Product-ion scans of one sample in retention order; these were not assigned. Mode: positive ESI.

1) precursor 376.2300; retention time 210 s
97.0358/0.10  99.0442/0.30  112.9982/0.09  115.0939/0.06  157.0517/0.45  169.1479/0.07  299.1355/0.07  341.0804/0.43  358.3745/0.26  359.1743/1.00

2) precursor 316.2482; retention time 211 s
85.0256/0.23  155.1295/0.08  257.1763/1.00  299.0511/0.04

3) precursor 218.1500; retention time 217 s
126.1653/0.34  145.0120/0.14  158.0652/0.26  160.0101/0.25  176.1288/0.24  177.0312/0.20  190.1765/0.17  199.1574/0.18  200.1408/0.39  201.1039/1.00

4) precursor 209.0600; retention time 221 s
113.1402/0.10  121.1029/0.06  135.0802/0.15  149.1852/0.15  151.0891/0.14  163.1237/0.12  167.0733/0.28  173.1231/0.06  181.1464/0.05  191.1442/1.00

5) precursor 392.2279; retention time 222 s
97.1222/0.16  99.0872/0.19  113.0003/0.20  115.0747/0.15  157.0382/0.25  357.2008/0.30  373.2745/0.11  374.2945/0.54  375.1434/1.00  392.2328/0.95

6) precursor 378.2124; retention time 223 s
97.0799/0.48  101.0120/0.30  111.1214/0.33  113.0625/0.35  115.1251/0.46  123.1378/0.32  157.0780/0.49  248.1640/0.49  360.2653/1.00  361.2421/0.82

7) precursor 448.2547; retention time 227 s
97.0500/0.13  99.0267/0.17  115.0221/0.15  157.0424/0.19  169.0822/0.28  318.2162/0.31  371.2154/0.12  413.2750/0.34  430.4242/0.44  431.2085/1.00

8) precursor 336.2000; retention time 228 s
99.0436/0.54  115.0751/0.35  122.8752/0.36  123.0805/0.48  138.0905/0.30  222.1487/0.34  311.7677/0.30  318.1310/0.31  318.1685/0.32  318.2121/1.00

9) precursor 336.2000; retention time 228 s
97.0949/0.10  101.1273/0.13  123.1425/0.11  131.1201/0.09  276.2086/0.13  278.1531/0.16  290.2950/0.11  301.1805/0.16  318.1630/1.00  319.1459/0.56

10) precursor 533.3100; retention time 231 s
97.0647/1.00  99.0436/0.79  113.0597/0.64  115.0751/0.53  123.0415/0.81  123.0801/0.47  169.0854/0.43  197.0804/0.62  255.1171/0.73  269.1383/0.60

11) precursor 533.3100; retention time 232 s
403.2306/0.27  473.1834/0.39  475.3420/0.21  497.2934/0.13  498.2883/0.26  501.3719/0.13  515.3058/0.85  516.2073/0.64  524.8700/1.00  525.6121/0.12

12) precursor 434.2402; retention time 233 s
99.0565/0.16  113.0667/0.12  157.0686/0.18  377.1249/0.12  378.1710/0.15  399.2063/0.36  415.3854/0.16  416.2981/0.34  417.2197/1.00  434.2418/0.51

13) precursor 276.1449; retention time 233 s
149.0235/1.00  161.0600/0.03  175.0756/0.14  203.0706/0.12  221.0813/0.04

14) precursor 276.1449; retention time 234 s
57.0727/0.04  149.0342/0.86  203.0739/1.00  205.0576/0.40  219.1501/0.03  221.0963/0.09  231.2363/0.03  241.2014/0.02  259.1934/0.20  260.1029/0.03

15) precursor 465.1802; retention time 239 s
331.1618/0.04  377.0963/0.03  387.1561/0.62  409.1253/0.65  433.1336/1.00  433.7826/0.02  447.3061/0.04

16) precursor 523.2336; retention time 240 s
351.3301/0.19  393.2758/0.25  409.2266/0.18  435.3296/0.27  463.4408/0.39  465.2305/1.00  477.2347/0.17  505.2922/0.98  506.3254/0.33  514.9233/0.17

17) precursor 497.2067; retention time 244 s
197.0715/0.12  401.2168/0.42  409.2472/0.02  419.1813/1.00  441.1566/0.04  447.1516/0.21  465.1766/0.58  479.1787/0.29

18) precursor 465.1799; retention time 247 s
331.1544/0.04  377.1238/0.03  387.2097/0.59  409.1538/0.60  433.1987/1.00

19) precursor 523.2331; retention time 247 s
293.2106/0.07  295.1558/0.08  393.3391/0.13  409.3619/0.13  423.2616/0.10  435.3633/0.12  463.2672/0.16  465.1720/1.00  504.7024/0.10  505.3833/0.38

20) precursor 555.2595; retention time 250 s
237.1411/0.04  253.0977/0.04  425.2734/0.08  465.2771/0.06  467.2110/0.04  495.1775/0.05  497.1776/1.00  497.8532/0.04  537.3357/0.11  546.9077/0.09

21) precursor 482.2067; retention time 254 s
352.2353/0.03  393.2665/0.02  421.3262/0.03  422.2468/0.03  423.2589/0.03  447.2723/0.03  463.3990/0.07  464.4282/0.16  465.2748/1.00

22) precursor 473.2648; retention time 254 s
230.2882/0.12  255.1545/0.11  343.1638/0.16  385.2480/0.14  413.2484/0.14  415.2640/0.13  437.2076/0.15  438.2722/0.13  455.2384/1.00  456.2058/0.51

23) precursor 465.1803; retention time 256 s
331.2027/0.04  377.1512/0.03  386.6584/0.03  387.2755/0.60  409.1566/0.61  433.1867/1.00

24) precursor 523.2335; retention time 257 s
337.1237/0.04  393.2310/0.04  409.3143/0.10  433.3741/0.04  435.3460/0.07  463.3656/0.09  465.1905/1.00  477.3889/0.04  505.4927/0.17  506.3554/0.04

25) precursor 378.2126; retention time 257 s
99.0765/0.69  113.0631/0.35  115.0773/0.51  141.1286/0.45  157.1216/0.54  248.1428/0.36  320.9868/0.35  322.1028/1.00  360.2082/0.74  361.1345/0.95

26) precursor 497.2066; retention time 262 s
197.0733/0.13  301.2088/0.02  401.2581/0.44  419.2560/1.00  441.1996/0.05  447.2224/0.21  465.2098/0.57  479.2424/0.29

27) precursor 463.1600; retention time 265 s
275.0082/0.13  351.0397/0.20  407.1021/1.00  463.1644/0.28

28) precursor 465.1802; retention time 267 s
331.1678/0.04  377.2171/0.03  387.2049/0.61  409.1340/0.47  433.1715/1.00

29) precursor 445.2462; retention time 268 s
255.2409/0.11  313.2268/0.15  357.2648/0.11  385.2761/0.24  387.3976/0.17  409.3701/0.17  427.3309/1.00  428.2805/0.69  429.1498/0.43  436.9012/0.67

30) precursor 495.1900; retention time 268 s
195.0374/0.03  369.1816/0.10  439.1208/1.00  439.7805/0.02

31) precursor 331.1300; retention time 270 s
83.0628/0.11  99.0383/0.04  101.0644/0.04  175.0072/0.64  181.0081/0.06  227.0623/0.09  231.0627/0.39  271.2054/0.09  275.0360/1.00  313.1641/0.08

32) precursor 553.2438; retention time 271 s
237.2328/0.03  251.1898/0.03  423.2996/0.04  465.1473/0.25  466.1982/0.18  493.4058/0.05  495.2179/1.00  534.4775/0.04  535.4717/0.10  547.0704/0.04

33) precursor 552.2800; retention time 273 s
465.1684/1.00  478.2295/0.02  492.2560/0.04  494.3414/0.03  517.2527/0.04  533.3491/0.03  534.3759/0.08  535.2259/0.08

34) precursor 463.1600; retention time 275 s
275.0082/0.17  351.0398/0.20  407.1022/1.00  463.1639/0.42

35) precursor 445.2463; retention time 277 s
238.2077/0.10  313.2677/0.11  410.2958/0.14  426.6767/0.13  427.3278/0.51  428.2606/0.41  429.1404/0.15  430.0543/0.11  436.7924/0.36  445.2515/1.00

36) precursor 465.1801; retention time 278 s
331.1898/0.04  377.1846/0.02  387.1968/0.63  409.1548/0.59  433.2005/1.00  447.2352/0.02

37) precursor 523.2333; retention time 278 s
293.0970/0.09  351.2755/0.08  393.2452/0.10  423.2660/0.09  435.2531/0.14  449.2267/0.08  463.3575/0.08  465.2041/1.00  477.4212/0.07  505.3141/0.36

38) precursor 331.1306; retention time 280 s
83.0469/0.11  101.0470/0.04  175.0025/0.71  181.0210/0.06  227.0893/0.09  231.0355/0.43  275.0553/1.00  301.1919/0.02  313.0884/0.05

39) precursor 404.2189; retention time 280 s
99.0997/0.05  123.1556/0.04  125.0645/0.03  157.1494/0.06  327.1889/0.05  330.2833/0.07  341.1208/0.05  369.2009/0.17  386.2940/0.19  387.2067/1.00

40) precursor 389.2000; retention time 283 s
175.0166/0.03  176.0185/0.03  177.0197/0.03  231.0784/0.02  232.0828/0.03  277.0723/0.05  331.1287/0.03  332.1339/0.28  333.1364/1.00  389.1974/0.27

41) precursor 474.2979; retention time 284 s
123.1120/0.05  255.2081/0.05  387.3041/0.28  397.3326/0.13  438.1196/0.05  439.3228/0.40  455.4304/0.10  456.4313/0.23  457.2758/1.00  474.2949/0.22

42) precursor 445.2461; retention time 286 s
313.2507/0.44  325.1217/0.23  357.1978/0.27  371.3410/0.25  385.1288/0.20  391.2874/0.14  413.1495/0.17  427.3470/1.00  428.4370/0.69  429.2763/0.94

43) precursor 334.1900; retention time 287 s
97.1157/0.17  99.0976/0.31  101.0756/0.20  115.0567/0.22  149.0408/0.19  157.1773/0.15  169.0915/0.17  171.1584/0.29  316.1650/0.38  317.1631/1.00

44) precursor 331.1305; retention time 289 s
83.0776/0.11  175.0318/0.79  180.9975/0.08  227.0922/0.11  231.0643/0.50  253.0306/0.07  275.0861/1.00  285.1831/0.08  313.1577/0.32  314.1671/0.10

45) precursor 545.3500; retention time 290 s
415.2263/0.29  455.2175/0.12  457.1636/0.13  468.4066/0.11  485.1072/0.30  487.2661/0.22  509.1051/0.14  510.2386/0.29  527.1676/1.00  528.2471/0.58

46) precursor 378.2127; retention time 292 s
97.1064/0.61  99.0416/0.61  101.1174/0.24  113.0981/0.30  115.0060/0.49  157.1026/0.42  248.0777/0.26  343.2707/0.33  360.1932/0.93  361.2481/1.00

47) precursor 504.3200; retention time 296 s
97.0645/0.09  99.0438/0.09  113.0596/0.04  115.0753/0.05  123.0809/0.06  169.0869/0.04  319.1110/0.07  375.1725/1.00  431.2352/0.63  487.2978/0.19

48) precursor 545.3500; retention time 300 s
415.2385/0.20  457.2486/0.21  468.4316/0.09  485.1723/0.20  487.3490/0.22  509.5418/0.13  510.4678/0.16  527.2522/0.78  528.3904/0.60  545.3538/1.00

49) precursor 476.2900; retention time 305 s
113.0524/0.08  123.1614/0.05  157.1442/0.05  346.3032/0.07  399.3172/0.07  401.2971/0.05  441.2768/0.16  457.4000/0.07  458.4656/0.17  459.3012/1.00

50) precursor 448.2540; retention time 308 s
99.0691/0.17  115.0435/0.18  157.0063/0.22  169.1125/0.22  318.2249/0.38  355.6924/0.44  393.1329/0.52  413.2659/0.30  430.3279/0.39  431.2252/1.00

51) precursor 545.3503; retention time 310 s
284.9173/0.21  415.3067/0.28  478.2097/0.26  485.1960/0.47  487.3529/0.30  489.1687/0.30  509.1024/0.27  510.2177/0.27  527.2747/1.00  528.2227/0.48

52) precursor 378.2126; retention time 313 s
99.0588/0.69  101.0961/0.30  111.1055/0.29  113.0338/0.33  115.0722/0.31  123.1642/0.28  157.1387/0.40  248.2250/0.31  360.2141/0.95  361.1993/1.00

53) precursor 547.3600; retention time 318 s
127.9384/0.75  133.0867/1.00  265.8936/0.76  280.2621/0.75  305.1354/0.81  312.3691/0.72  314.2770/0.67  333.1995/0.87  405.4899/0.70  487.2929/0.75

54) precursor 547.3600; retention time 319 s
417.2102/0.25  459.1899/0.17  487.2376/0.26  503.3077/0.13  511.3421/0.14  512.3521/0.28  529.3267/1.00  530.2779/0.87  538.2243/0.25  541.0989/0.26

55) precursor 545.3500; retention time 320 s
466.5328/0.11  479.0839/0.17  484.7470/0.13  485.4789/0.16  501.4323/0.10  510.3947/0.12  527.4254/0.44  528.4116/0.25  536.3379/1.00  537.1454/0.20

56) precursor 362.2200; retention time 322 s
97.0905/0.14  111.1325/0.10  113.1554/0.17  115.1060/0.10  123.1505/0.12  157.0403/0.19  269.2898/0.13  270.3170/0.31  344.3650/0.33  345.2222/1.00

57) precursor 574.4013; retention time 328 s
497.3816/0.13  507.5265/0.09  527.1499/0.11  538.5681/0.09  539.3871/0.28  555.6322/0.08  556.4273/0.38  557.3645/1.00  565.3037/0.68  566.1005/0.16

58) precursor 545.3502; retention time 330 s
269.1128/0.20  355.2023/0.24  415.2735/0.21  485.2082/0.20  487.1967/0.23  488.2368/0.22  509.3174/0.27  510.3791/0.34  527.2399/1.00  528.1167/0.75

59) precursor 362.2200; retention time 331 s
99.1358/0.21  101.0790/0.13  113.1542/0.12  115.0924/0.10  123.0917/0.08  157.0373/0.17  181.2196/0.07  327.1841/0.09  344.3077/0.26  345.2029/1.00

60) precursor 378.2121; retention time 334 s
97.0829/0.36  99.0868/0.52  113.1502/0.34  114.9868/0.41  157.1175/0.41  248.1936/0.32  322.2510/0.26  343.2076/0.29  360.2978/1.00  361.1874/0.58

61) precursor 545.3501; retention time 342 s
272.2969/0.81  457.2671/0.18  471.2647/0.18  485.3586/0.19  487.3740/0.21  499.2900/0.21  509.5511/0.20  510.4171/0.23  527.4662/1.00  528.4562/0.80

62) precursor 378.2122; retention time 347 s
99.0434/1.00  111.1220/0.29  113.0803/0.36  115.1038/0.52  141.1317/0.33  157.1070/0.56  248.2807/0.40  322.1364/0.49  360.3286/0.90  361.2128/1.00

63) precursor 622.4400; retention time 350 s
133.0860/1.00  134.0894/0.35  165.0909/0.17  177.1126/0.24  233.1906/0.15  277.2160/0.45  278.2194/0.45  279.2225/0.32  493.2915/0.18  605.4172/0.21

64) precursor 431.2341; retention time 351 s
263.0469/0.12  311.2946/0.02  319.1095/0.64  375.1722/1.00

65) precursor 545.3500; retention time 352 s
237.0427/0.15  287.3005/0.16  417.1373/0.24  431.3448/0.17  457.2487/0.23  510.4254/0.23  526.3853/0.36  527.3456/1.00  528.2962/0.64  533.5399/0.22

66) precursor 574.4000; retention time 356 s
321.1313/0.07  444.3174/0.09  451.3600/0.10  487.3867/0.07  497.2501/0.12  515.3210/0.10  539.3998/0.46  555.5336/0.17  556.4521/0.81  557.2980/1.00

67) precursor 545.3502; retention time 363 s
184.0771/0.29  252.1165/0.20  389.3315/0.22  425.3432/0.20  468.2473/0.17  489.2892/0.20  517.1248/0.21  526.2779/0.52  527.3680/1.00  528.3901/0.82

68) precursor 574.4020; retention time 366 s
481.0086/1.00  481.7708/0.11  487.2866/0.09  521.3419/0.07  538.5214/0.07  539.3674/0.24  555.7319/0.08  556.5463/0.25  557.4033/0.60  566.0355/0.07

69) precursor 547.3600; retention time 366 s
417.2912/0.16  452.4038/0.09  459.4567/0.16  487.2767/0.46  488.3578/0.25  489.3222/0.18  512.4761/0.11  528.3641/0.14  529.3910/1.00  530.3250/0.75

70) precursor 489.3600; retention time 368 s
432.3279/0.06  433.2784/0.21  471.4122/0.11  472.3583/1.00

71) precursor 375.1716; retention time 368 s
263.0470/0.67  319.1097/1.00  375.1725/0.42

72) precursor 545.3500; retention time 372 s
160.2042/0.18  342.3363/0.23  473.3842/0.19  478.0161/0.20  478.7636/0.23  510.4114/0.27  526.7146/0.44  527.4676/1.00  528.4295/0.66  530.9510/0.21

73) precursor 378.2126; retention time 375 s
97.0452/0.34  99.0615/0.31  113.1176/0.21  115.0995/0.20  141.1537/0.21  156.9996/0.26  318.1755/0.18  360.2220/0.70  361.1747/0.51  378.2152/1.00

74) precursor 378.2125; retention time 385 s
97.1332/0.41  113.1240/0.34  115.0567/0.37  123.1478/0.25  141.1054/0.23  157.0225/0.40  318.2419/0.29  359.2788/0.24  360.3363/1.00  361.2083/0.61

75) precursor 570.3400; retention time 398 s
104.1070/0.41  105.1104/0.10  184.0736/1.00  185.0771/0.30  186.0778/0.16  210.1471/0.02  215.1243/0.02  509.2036/0.03  551.3349/0.07  552.3371/0.10

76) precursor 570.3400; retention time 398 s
184.0535/0.21  185.0555/0.05  551.3368/1.00  552.2971/0.41  553.3917/0.05

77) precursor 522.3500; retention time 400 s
104.1069/0.04  184.0737/1.00  185.0773/0.39  186.0779/0.28  504.3358/0.03

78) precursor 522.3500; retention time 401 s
184.0391/0.81  185.0449/0.36  186.0469/0.21  502.3493/0.03  503.3610/0.22  504.3494/1.00  522.3573/0.06

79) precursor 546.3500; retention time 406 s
104.1070/0.40  105.1103/0.11  184.0737/1.00  185.0773/0.32  186.0780/0.16  527.3343/0.05  528.3367/0.08  546.3466/0.15

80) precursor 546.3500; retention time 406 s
184.0849/0.29  185.0623/0.08  186.0662/0.03  526.4703/0.03  527.3943/1.00  528.3728/0.71  529.3909/0.09  546.3569/0.05

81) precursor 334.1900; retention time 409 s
113.0160/0.28  157.1275/0.15  167.1307/0.15  169.1102/0.32  171.1634/0.25  215.1486/0.41  290.2315/0.11  299.1991/0.19  316.2545/0.73  317.1722/1.00

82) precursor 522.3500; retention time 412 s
104.1069/0.41  105.1102/0.13  184.0736/1.00  185.0771/0.37  186.0779/0.24  339.2805/0.02  504.3357/0.10  522.3462/0.19

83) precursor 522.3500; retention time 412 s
184.0464/0.25  185.0672/0.10  186.0482/0.05  502.4262/0.05  503.3734/0.43  504.3609/1.00

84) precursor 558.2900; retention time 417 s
104.1069/1.00  133.0862/0.02  319.1943/0.03  443.1876/0.03  455.1867/0.02  499.2224/0.91  502.2609/0.05  558.2933/0.43

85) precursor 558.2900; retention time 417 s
371.1688/0.03  372.2724/0.06  497.2512/0.05  499.2535/1.00  502.3055/0.06  506.8851/0.06  523.3181/0.02  539.4677/0.02  540.4636/0.11  541.4408/0.11

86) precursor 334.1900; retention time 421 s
97.0964/0.27  99.1118/0.27  149.0041/0.25  157.0937/0.23  169.0729/0.36  171.0287/0.31  215.1782/0.25  274.2277/0.23  316.2609/0.99  317.1654/1.00

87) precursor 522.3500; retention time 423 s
104.1070/0.39  105.1102/0.11  167.9797/0.12  184.0736/1.00  185.0772/0.34  186.0780/0.25  458.4067/0.04  461.2047/0.61  504.3359/0.13  522.3475/0.49

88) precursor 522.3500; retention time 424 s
184.0365/0.15  185.0649/0.07  186.0320/0.04  461.2043/0.45  485.4207/0.04  486.4697/0.05  502.3745/0.03  503.4078/0.13  504.3714/1.00  505.3113/0.06

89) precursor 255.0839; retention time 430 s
137.1445/0.04  167.1631/0.09  177.0856/0.04  181.1341/0.06  195.1491/0.47  197.1532/0.07  209.1275/0.18  213.2096/0.13  227.1786/0.07  237.1883/1.00

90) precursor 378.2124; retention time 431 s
99.0565/0.43  113.0374/0.28  115.1129/0.31  123.1465/0.24  157.1482/0.33  318.0797/0.27  343.0214/0.25  359.3330/0.26  360.3458/1.00  361.2628/0.66

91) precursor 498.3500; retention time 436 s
104.1070/0.05  184.0735/1.00  185.0770/0.44  186.0777/0.34  480.3357/0.03  498.3452/0.03

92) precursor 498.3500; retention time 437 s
125.0740/0.02  184.0682/0.98  185.0613/0.38  186.0714/0.21  478.5211/0.07  479.3935/0.77  480.3651/1.00

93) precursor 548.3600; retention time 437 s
104.1068/0.43  105.1101/0.14  184.0735/1.00  185.0771/0.30  186.0779/0.21  529.3484/0.02  530.3520/0.10  548.3611/0.48

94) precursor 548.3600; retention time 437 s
184.0576/0.29  185.0963/0.09  186.1033/0.03  528.6119/0.04  529.3983/1.00  530.3548/0.63

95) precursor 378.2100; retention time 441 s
97.1318/0.34  99.0975/0.35  113.0294/0.27  115.1429/0.38  123.0636/0.23  157.0924/0.34  318.2948/0.22  359.3939/0.36  360.3299/1.00  361.2002/0.76

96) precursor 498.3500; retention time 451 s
104.1069/0.40  105.1102/0.13  184.0736/1.00  185.0772/0.36  186.0779/0.20  479.3333/0.04  480.3360/0.08  498.3465/0.19

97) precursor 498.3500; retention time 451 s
104.1411/0.06  105.1341/0.02  184.1000/0.23  185.0981/0.07  479.4118/1.00  480.3384/0.21

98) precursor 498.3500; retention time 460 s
104.1069/0.45  105.1102/0.16  106.1105/0.02  184.0736/1.00  185.0772/0.41  186.0779/0.27  314.2780/0.03  315.2805/0.02  480.3356/0.08  498.3461/0.17

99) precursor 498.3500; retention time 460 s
104.1422/0.10  105.1126/0.04  184.0903/0.37  185.0834/0.14  186.0882/0.05  479.3796/1.00  480.3914/0.99

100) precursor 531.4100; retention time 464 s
104.1069/0.44  105.1102/0.12  184.0735/1.00  185.0771/0.35  186.0778/0.20  512.3925/0.06  513.3957/0.11  531.4021/0.25

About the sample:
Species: Homo sapiens
MS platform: LTQ Velos ETD
Sample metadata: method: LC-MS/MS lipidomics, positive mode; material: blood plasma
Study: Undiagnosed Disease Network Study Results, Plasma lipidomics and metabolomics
